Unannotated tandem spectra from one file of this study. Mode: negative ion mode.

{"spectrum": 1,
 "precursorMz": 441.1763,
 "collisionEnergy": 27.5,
 "mz": [59.013,71.013,72.992,73.028,83.013,85.028,89.023,101.023,109.029,113.023,119.034,133.065,139.076,143.034,161.044,179.055,205.122,217.123,330.132,331.139,397.186,441.176],
 "RelativeIntensity": [97,62,6,6,4,15,64,49,10,27,35,16,17,6,9,9,8,5,32,16,8,100]}

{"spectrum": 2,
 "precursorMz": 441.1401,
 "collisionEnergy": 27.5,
 "mz": [59.012,71.013,73.028,85.028,101.023,113.023,121.028,161.045,251.113,293.124,441.142],
 "RelativeIntensity": [100,10,4,6,9,4,3,5,15,9,2]}

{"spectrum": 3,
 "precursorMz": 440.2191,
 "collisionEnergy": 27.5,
 "mz": [59.012,92.049,128.034,131.037,132.044,144.044,165.127,172.063,210.150,212.165,224.165,236.165,238.180,241.144,293.212,333.205,362.206,369.218,370.222,413.208,414.212,440.219],
 "RelativeIntensity": [7,14,10,26,100,21,10,8,6,22,7,31,9,7,14,8,9,79,10,65,9,13]}

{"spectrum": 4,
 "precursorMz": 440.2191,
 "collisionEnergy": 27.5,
 "mz": [59.012,92.049,128.034,131.037,132.044,144.045,165.128,172.063,210.150,212.165,224.166,236.165,238.181,293.212,333.205,351.212,362.206,369.218,370.222,413.208,414.212,440.218],
 "RelativeIntensity": [8,13,10,25,100,22,11,7,7,23,6,33,7,12,8,6,7,71,9,64,10,11]}

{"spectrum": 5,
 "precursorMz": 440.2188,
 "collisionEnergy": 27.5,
 "mz": [59.012,92.049,127.075,131.037,132.044,133.048,144.045,172.063,211.133,212.165,213.149,223.133,236.165,241.144,293.212,326.174,333.206,351.212,369.218,370.221,413.208,414.211],
 "RelativeIntensity": [3,7,5,32,82,4,10,5,9,5,4,5,12,10,18,5,10,4,72,10,100,15]}

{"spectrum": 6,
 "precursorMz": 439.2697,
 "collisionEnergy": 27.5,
 "mz": [58.005,59.012,61.987,71.012,73.028,75.007,83.081,85.028,89.023,101.023,113.023,273.222,277.217,278.221,289.220,291.232,301.218,303.231,319.228,331.228,332.231,349.239],
 "RelativeIntensity": [3,30,4,24,5,10,3,6,3,12,15,5,100,11,3,21,4,4,11,19,4,8]}

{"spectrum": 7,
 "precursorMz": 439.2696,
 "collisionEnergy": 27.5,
 "mz": [59.012,61.913,71.013,71.057,71.060,75.007,78.985,85.028,89.023,113.023,161.061,277.217,278.219,319.227,331.228],
 "RelativeIntensity": [15,5,33,6,6,5,8,10,7,14,5,100,8,14,12]}

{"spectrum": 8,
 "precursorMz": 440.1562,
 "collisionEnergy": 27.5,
 "mz": [59.013,69.033,71.013,72.992,73.028,81.033,83.013,85.028,89.023,97.028,101.023,103.039,113.023,119.034,125.023,131.036,143.034,145.050,161.045,163.060,247.082,307.104],
 "RelativeIntensity": [100,9,75,7,30,6,7,29,38,12,55,41,9,20,43,8,8,8,8,36,15,25]}

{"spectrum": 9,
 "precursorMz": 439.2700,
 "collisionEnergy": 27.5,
 "mz": [57.033,59.012,71.013,73.028,75.007,83.013,85.028,89.023,95.013,96.959,101.023,113.023,125.060,273.222,277.217,278.222,291.233,292.237,301.217,319.228,331.228,349.239],
 "RelativeIntensity": [3,28,23,7,6,2,6,4,3,3,9,17,2,5,100,11,25,3,5,15,14,7]}

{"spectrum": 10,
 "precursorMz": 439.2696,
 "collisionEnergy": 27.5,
 "mz": [59.012,73.028,85.028,98.902,149.060,161.045,277.217,278.220],
 "RelativeIntensity": [5,4,4,3,14,19,100,9]}

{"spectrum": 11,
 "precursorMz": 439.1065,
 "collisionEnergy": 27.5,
 "mz": [59.012,78.957,85.028,87.007,93.033,96.959,99.008,133.011,159.027,161.045,179.055,187.058,189.074,190.077,215.053,216.057,233.064,234.067,259.043,277.054,278.056,439.106],
 "RelativeIntensity": [6,4,6,10,6,4,3,6,4,8,10,5,61,5,52,5,59,4,5,100,11,74]}

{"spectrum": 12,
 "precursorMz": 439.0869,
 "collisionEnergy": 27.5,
 "mz": [78.958,96.959,96.968],
 "RelativeIntensity": [55,22,100]}

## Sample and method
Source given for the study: Passiflora edulis
Mass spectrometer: Q Exactive
Project: Reference metabolome of Passiflora edulis, several tissues, redundant spectra removed
